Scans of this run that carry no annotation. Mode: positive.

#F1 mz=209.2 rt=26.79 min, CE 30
- 66.0 | 999
- 63.4 | 978
- 141.3 | 940
- 74.7 | 911
- 83.9 | 900
- 102.1 | 900
- 81.2 | 880
- 147.6 | 878
- 64.9 | 871
- 103.8 | 853
- 68.7 | 845
- 67.2 | 840
- 161.3 | 816
- 63.4 | 814
- 204.4 | 761
- 113.7 | 757
- 53.4 | 748
- 58.8 | 715
- 74.3 | 693

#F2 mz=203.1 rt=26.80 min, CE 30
- 92.7 | 999
- 62.9 | 734
- 107.5 | 703
- 95.7 | 696
- 62.2 | 694
- 53.3 | 682
- 65.4 | 669
- 87.5 | 642
- 63.1 | 632
- 55.8 | 608
- 84.6 | 607
- 66.5 | 599
- 51.9 | 576

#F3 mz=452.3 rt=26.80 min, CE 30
- 221.5 | 999
- 301.5 | 484
- 225.1 | 417
- 68.7 | 353
- 404.1 | 350
- 365.1 | 325
- 66.1 | 303
- 221.6 | 301
- 219.0 | 299
- 143.1 | 292
- 58.8 | 288
- 117.2 | 288
- 190.0 | 281
- 379.5 | 280
- 78.1 | 276
- 162.2 | 271
- 113.4 | 271
- 154.1 | 269
- 218.5 | 260
- 239.2 | 260
- 134.8 | 259
- 331.6 | 254
- 68.8 | 250
- 307.3 | 248
- 140.6 | 244
- 56.5 | 241
- 54.4 | 228

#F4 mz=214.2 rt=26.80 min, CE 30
- 102.1 | 999
- 150.2 | 978
- 190.2 | 976
- 161.3 | 873
- 66.1 | 823
- 66.3 | 813
- 70.0 | 807
- 58.0 | 784
- 102.6 | 782
- 69.8 | 782
- 114.1 | 777
- 54.5 | 768
- 58.9 | 749
- 58.8 | 739

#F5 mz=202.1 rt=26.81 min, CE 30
- 68.2 | 999
- 68.2 | 981
- 71.0 | 898
- 91.7 | 882
- 70.9 | 818
- 62.9 | 816
- 201.9 | 772
- 141.5 | 753
- 87.8 | 741
- 54.2 | 736
- 105.2 | 735
- 111.9 | 732
- 65.5 | 730
- 131.6 | 726
- 107.4 | 721
- 84.5 | 706
- 116.9 | 679
- 174.6 | 665
- 159.2 | 659
- 99.1 | 659
- 77.3 | 656
- 198.4 | 641
- 83.0 | 626
- 65.3 | 607

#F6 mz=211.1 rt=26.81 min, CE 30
- 63.4 | 999
- 74.7 | 961
- 71.4 | 935
- 63.5 | 902
- 131.1 | 893
- 63.6 | 879
- 110.6 | 872
- 63.5 | 845
- 78.8 | 844
- 152.7 | 837
- 133.6 | 812
- 136.7 | 784
- 63.4 | 776

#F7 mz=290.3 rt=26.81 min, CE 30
- 225.1 | 999
- 223.5 | 960
- 223.5 | 896
- 63.5 | 887
- 283.1 | 835
- 60.0 | 773
- 68.7 | 750
- 83.8 | 734
- 66.2 | 720
- 94.3 | 702
- 59.0 | 683
- 68.8 | 681
- 58.9 | 671
- 83.8 | 663
- 219.0 | 654
- 53.3 | 634
- 53.4 | 585

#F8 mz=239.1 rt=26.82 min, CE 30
- 225.1 | 999
- 115.3 | 739
- 68.8 | 659
- 150.9 | 656
- 61.2 | 637
- 63.4 | 612
- 68.8 | 605
- 63.7 | 603
- 180.0 | 596
- 57.5 | 593
- 140.8 | 592
- 146.7 | 588
- 213.9 | 565
- 94.4 | 561
- 56.2 | 550
- 93.4 | 546

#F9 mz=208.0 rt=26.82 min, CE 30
- 111.0 | 999
- 194.8 | 999
- 174.1 | 995
- 66.1 | 993
- 68.7 | 978
- 66.0 | 959
- 79.3 | 931
- 100.5 | 926
- 66.2 | 873
- 71.2 | 852
- 132.3 | 817
- 57.8 | 789

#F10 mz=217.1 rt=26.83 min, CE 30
- 184.9 | 999
- 52.0 | 969
- 91.7 | 921
- 74.7 | 921
- 63.6 | 898
- 204.6 | 895
- 61.2 | 893
- 66.7 | 864
- 92.0 | 831
- 209.7 | 827
- 96.8 | 824
- 88.6 | 799
- 61.1 | 761
- 60.3 | 759

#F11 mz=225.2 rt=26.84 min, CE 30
- 225.1 | 999
- 225.1 | 841
- 66.1 | 707
- 71.7 | 663
- 224.9 | 649
- 137.7 | 614
- 71.7 | 610
- 121.8 | 594
- 68.8 | 593
- 101.6 | 590
- 63.2 | 586
- 213.5 | 582
- 123.9 | 575
- 184.2 | 561
- 63.6 | 561
- 82.4 | 546
- 100.4 | 542
- 61.1 | 539
- 66.2 | 534
- 82.9 | 528
- 121.8 | 502
- 52.3 | 465

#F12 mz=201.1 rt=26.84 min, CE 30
- 58.8 | 999
- 182.1 | 952
- 91.1 | 833
- 57.1 | 825
- 95.4 | 819
- 154.1 | 819
- 81.5 | 818
- 78.1 | 788
- 66.1 | 774
- 68.9 | 644

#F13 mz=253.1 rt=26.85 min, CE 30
- 223.8 | 999
- 197.0 | 415
- 189.6 | 384
- 223.8 | 380
- 209.1 | 373
- 65.6 | 366
- 53.2 | 361
- 90.0 | 349
- 74.0 | 347
- 61.1 | 345
- 240.2 | 339
- 141.0 | 336
- 65.5 | 333
- 65.4 | 332
- 136.0 | 323
- 50.3 | 320
- 53.9 | 316

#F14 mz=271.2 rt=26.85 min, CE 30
- 223.8 | 999
- 225.1 | 999
- 225.1 | 827
- 68.8 | 792
- 68.8 | 711
- 63.6 | 691
- 85.4 | 687
- 68.9 | 667
- 85.7 | 663
- 106.4 | 663
- 98.3 | 639
- 166.1 | 622
- 260.6 | 620
- 50.3 | 612
- 65.6 | 611
- 53.6 | 594
- 122.1 | 580
- 54.5 | 568

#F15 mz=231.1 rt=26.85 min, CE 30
- 225.2 | 999
- 214.6 | 651
- 227.9 | 601
- 117.4 | 580
- 187.1 | 544
- 67.5 | 537
- 60.7 | 521
- 74.7 | 517
- 77.8 | 510
- 109.9 | 508
- 139.6 | 489
- 68.7 | 488
- 53.8 | 484
- 52.6 | 482
- 66.4 | 461
- 71.5 | 457

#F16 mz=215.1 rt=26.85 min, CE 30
- 3777.8 | 999
- 5232.8 | 963
- 4228.2 | 856
- 3788.4 | 779
- 4027.2 | 768
- 1460.8 | 728
- 4976.2 | 722
- 1255.2 | 715
- 636.6 | 713
- 1846.6 | 713
- 591.0 | 684
- 658.7 | 679
- 800.7 | 668

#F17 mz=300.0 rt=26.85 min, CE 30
- 6423.1 | 999
- 5674.6 | 879
- 4536.5 | 863
- 2012.3 | 817
- 3822.5 | 816
- 459.8 | 730
- 468.4 | 666

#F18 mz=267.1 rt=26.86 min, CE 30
- 223.9 | 999
- 173.6 | 582
- 68.7 | 561
- 138.5 | 547
- 250.7 | 544
- 80.8 | 543
- 173.6 | 530
- 212.3 | 503
- 147.6 | 485
- 51.9 | 479
- 93.1 | 477
- 66.9 | 475
- 74.7 | 470
- 184.4 | 467
- 57.2 | 462
- 153.2 | 444
- 60.1 | 437

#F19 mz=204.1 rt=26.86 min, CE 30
- 66.0 | 999
- 191.0 | 977
- 104.2 | 937
- 192.9 | 935
- 63.3 | 915
- 136.8 | 913
- 51.9 | 903
- 68.8 | 869
- 160.6 | 862
- 150.3 | 858
- 175.2 | 822

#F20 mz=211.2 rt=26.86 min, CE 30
- 68.2 | 999
- 63.2 | 933
- 54.8 | 884
- 65.5 | 846
- 54.3 | 840
- 60.9 | 818
- 184.7 | 815
- 102.4 | 783
- 53.0 | 781
- 176.6 | 740
- 69.8 | 733
- 104.6 | 728

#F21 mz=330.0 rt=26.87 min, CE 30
- 222.8 | 999
- 225.1 | 981
- 301.5 | 751
- 225.1 | 735
- 94.4 | 642
- 68.9 | 614
- 78.0 | 598
- 139.3 | 598
- 82.6 | 596
- 223.9 | 586
- 68.3 | 567
- 71.5 | 557
- 232.6 | 548
- 63.3 | 539
- 63.6 | 539
- 71.3 | 529
- 71.7 | 523
- 63.5 | 517
- 104.4 | 516
- 53.7 | 491
- 54.0 | 490

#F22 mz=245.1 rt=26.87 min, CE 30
- 224.4 | 999
- 225.1 | 813
- 225.1 | 738
- 184.1 | 714
- 87.1 | 659
- 236.0 | 652
- 144.7 | 642
- 73.8 | 609
- 66.6 | 599
- 86.0 | 580
- 68.8 | 567
- 68.8 | 532
- 68.8 | 529

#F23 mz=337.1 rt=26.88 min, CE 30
- 225.4 | 999
- 320.6 | 517
- 74.0 | 473
- 289.9 | 471
- 71.0 | 454
- 194.9 | 437
- 68.2 | 430
- 147.6 | 428
- 60.4 | 405
- 244.2 | 401
- 84.1 | 400
- 122.6 | 394
- 60.4 | 386
- 80.6 | 375
- 58.2 | 358
- 133.6 | 357
- 80.6 | 348

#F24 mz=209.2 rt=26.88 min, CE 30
- 88.5 | 999
- 77.3 | 936
- 154.7 | 910
- 95.8 | 889
- 100.9 | 872
- 63.8 | 871
- 69.5 | 857
- 81.6 | 849
- 133.6 | 835
- 194.5 | 819
- 176.9 | 816
- 93.4 | 799
- 104.2 | 793
- 60.3 | 748

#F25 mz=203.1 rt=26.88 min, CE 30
- 111.1 | 999
- 77.3 | 954
- 171.0 | 927
- 65.5 | 925
- 70.9 | 900
- 92.9 | 889
- 146.3 | 886
- 104.3 | 884
- 59.3 | 812
- 65.5 | 798
- 68.3 | 798
- 52.3 | 786
- 84.6 | 782

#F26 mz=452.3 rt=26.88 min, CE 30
- 224.9 | 999
- 224.9 | 621
- 68.1 | 608
- 324.8 | 594
- 60.3 | 579
- 130.9 | 559
- 110.1 | 554
- 65.4 | 546
- 143.5 | 546
- 194.7 | 531
- 90.1 | 521
- 74.1 | 505
- 77.1 | 505
- 183.4 | 495
- 56.0 | 486
- 65.4 | 485
- 65.4 | 476
- 100.5 | 473
- 243.4 | 467
- 141.3 | 462
- 65.3 | 437
- 104.4 | 432
- 141.3 | 406

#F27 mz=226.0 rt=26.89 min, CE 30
- 125.8 | 999
- 155.8 | 961
- 65.9 | 919
- 65.9 | 886
- 58.2 | 875
- 145.4 | 844
- 102.1 | 837
- 151.2 | 831
- 175.9 | 827
- 51.7 | 825
- 174.6 | 808
- 78.0 | 798
- 83.1 | 793
- 61.1 | 782

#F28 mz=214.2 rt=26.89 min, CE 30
- 107.6 | 999
- 131.1 | 941
- 119.3 | 923
- 67.2 | 909
- 57.6 | 880
- 119.3 | 863
- 88.5 | 854
- 185.8 | 852
- 71.0 | 826
- 85.1 | 810
- 60.5 | 809
- 56.2 | 802
- 66.8 | 796

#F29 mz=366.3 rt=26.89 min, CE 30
- 222.1 | 999
- 145.7 | 231
- 301.5 | 220
- 268.9 | 219
- 313.4 | 216
- 77.2 | 216
- 310.8 | 214
- 261.2 | 210
- 163.9 | 208
- 68.0 | 200
- 58.2 | 199
- 147.5 | 199
- 177.5 | 191
- 325.7 | 187
- 102.1 | 185
- 126.6 | 185
- 213.3 | 184
- 342.8 | 183
- 61.9 | 177
- 80.0 | 170
- 50.6 | 167
- 58.1 | 167
- 96.6 | 167
- 134.9 | 161
- 56.4 | 160
- 176.7 | 155

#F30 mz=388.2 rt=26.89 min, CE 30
- 222.1 | 999
- 301.5 | 471
- 63.4 | 305
- 131.4 | 297
- 81.3 | 286
- 58.7 | 282
- 133.9 | 280
- 72.1 | 275
- 222.1 | 270
- 63.4 | 270
- 74.2 | 264
- 125.1 | 257
- 222.1 | 257
- 63.4 | 257
- 201.3 | 255
- 273.5 | 254
- 68.7 | 251
- 65.4 | 251
- 89.3 | 250
- 238.0 | 249

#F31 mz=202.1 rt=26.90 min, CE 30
- 81.7 | 999
- 92.6 | 891
- 169.9 | 810
- 68.7 | 780
- 52.4 | 770
- 105.6 | 765
- 51.5 | 741
- 66.1 | 739
- 62.2 | 716
- 59.7 | 712
- 157.8 | 708
- 155.0 | 707
- 77.8 | 690
- 97.9 | 678
- 50.9 | 672
- 58.4 | 671
- 53.7 | 650
- 67.3 | 609

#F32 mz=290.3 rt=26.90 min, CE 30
- 223.5 | 999
- 223.5 | 830
- 95.4 | 774
- 63.5 | 668
- 184.7 | 662
- 260.0 | 662
- 97.6 | 609
- 188.6 | 602
- 68.8 | 601
- 76.4 | 595
- 211.7 | 595
- 53.1 | 592
- 96.3 | 572
- 115.6 | 569

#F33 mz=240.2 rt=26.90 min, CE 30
- 224.5 | 999
- 68.8 | 912
- 225.1 | 905
- 124.7 | 854
- 68.7 | 848
- 87.1 | 843
- 138.3 | 792
- 138.7 | 787
- 95.7 | 768
- 211.0 | 767
- 77.2 | 766
- 54.3 | 754
- 68.7 | 738
- 62.4 | 722
- 86.2 | 712
- 61.2 | 678
- 63.6 | 674
- 58.7 | 669
- 58.7 | 636

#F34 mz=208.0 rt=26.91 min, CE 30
- 78.0 | 999
- 206.0 | 986
- 102.1 | 976
- 68.8 | 931
- 85.6 | 919
- 208.0 | 879
- 66.0 | 866
- 58.8 | 858
- 162.3 | 855
- 63.5 | 852
- 77.3 | 845
- 168.3 | 834
- 55.9 | 824
- 66.2 | 816
- 63.5 | 814
- 71.6 | 799
- 66.0 | 793
- 90.0 | 783
- 77.9 | 777
- 165.2 | 769
- 157.6 | 765
- 78.6 | 760
- 66.1 | 752
- 178.1 | 744
- 61.1 | 737
- 56.2 | 729
- 89.6 | 729
- 80.0 | 722

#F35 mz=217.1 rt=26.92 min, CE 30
- 77.5 | 999
- 59.2 | 913
- 62.5 | 896
- 101.0 | 891
- 85.8 | 877
- 59.1 | 843
- 96.0 | 827
- 73.8 | 779

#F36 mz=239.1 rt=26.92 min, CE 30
- 224.5 | 999
- 225.1 | 733
- 224.6 | 659
- 94.6 | 653
- 79.2 | 643
- 97.0 | 638
- 60.8 | 624
- 88.9 | 624
- 68.5 | 613
- 63.2 | 582
- 79.7 | 562
- 55.3 | 537
- 52.3 | 528
- 58.5 | 523
- 71.1 | 523

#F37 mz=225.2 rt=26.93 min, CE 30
- 84.3 | 999
- 62.6 | 996
- 196.1 | 925
- 94.9 | 903
- 62.5 | 898
- 158.7 | 888
- 147.8 | 882
- 203.5 | 875
- 101.2 | 873
- 64.0 | 857
- 61.0 | 847
- 76.9 | 838
- 225.5 | 820
- 52.5 | 817
- 65.0 | 814
- 53.2 | 795
- 183.0 | 784
- 146.8 | 775
- 118.4 | 772
- 74.7 | 705

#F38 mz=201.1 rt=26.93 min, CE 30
- 135.0 | 999
- 160.8 | 985
- 191.8 | 943
- 157.3 | 935
- 60.3 | 924
- 62.2 | 919
- 51.8 | 889
- 52.6 | 826

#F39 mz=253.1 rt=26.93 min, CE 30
- 224.2 | 999
- 225.1 | 742
- 58.8 | 681
- 204.9 | 676
- 149.3 | 637
- 68.4 | 604
- 244.9 | 600
- 234.8 | 585
- 86.1 | 569
- 66.1 | 562
- 78.3 | 559
- 234.0 | 555
- 56.7 | 554
- 68.7 | 553
- 186.7 | 550
- 73.8 | 530
- 63.5 | 520
- 90.6 | 503
- 68.8 | 500
- 66.1 | 473

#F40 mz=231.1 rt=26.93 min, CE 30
- 223.8 | 999
- 74.2 | 300
- 68.2 | 298
- 207.4 | 275
- 60.1 | 270
- 62.9 | 261
- 138.3 | 258
- 77.2 | 258
- 214.2 | 248
- 65.4 | 246
- 79.4 | 244
- 68.2 | 244
- 60.6 | 244
- 80.6 | 243
- 80.0 | 235
- 51.6 | 234
- 141.1 | 233
- 97.4 | 232
- 56.1 | 224
- 144.3 | 223
- 150.5 | 222
- 59.0 | 217

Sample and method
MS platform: Thermo Q Exactive HF-X Orbitrap
Preparation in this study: Plasma fractionated by FPLC (Superose 6); lipids extracted with MTBE/methanol/water with SPLASH internal standard; reversed-phase C30 LC-MS, Q Exactive HF-X, polarity switching, 200-1400 m/z.
Run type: pooled QC
Method: reversed phase C30, polarity switching
Sample: sec fraction: QC Pool; sample source: Plasma VLDL Fraction; chromatography: Reversed phase; Thermo Accucore C30 (150 x 2.1 mm, 2.6 µm)
Data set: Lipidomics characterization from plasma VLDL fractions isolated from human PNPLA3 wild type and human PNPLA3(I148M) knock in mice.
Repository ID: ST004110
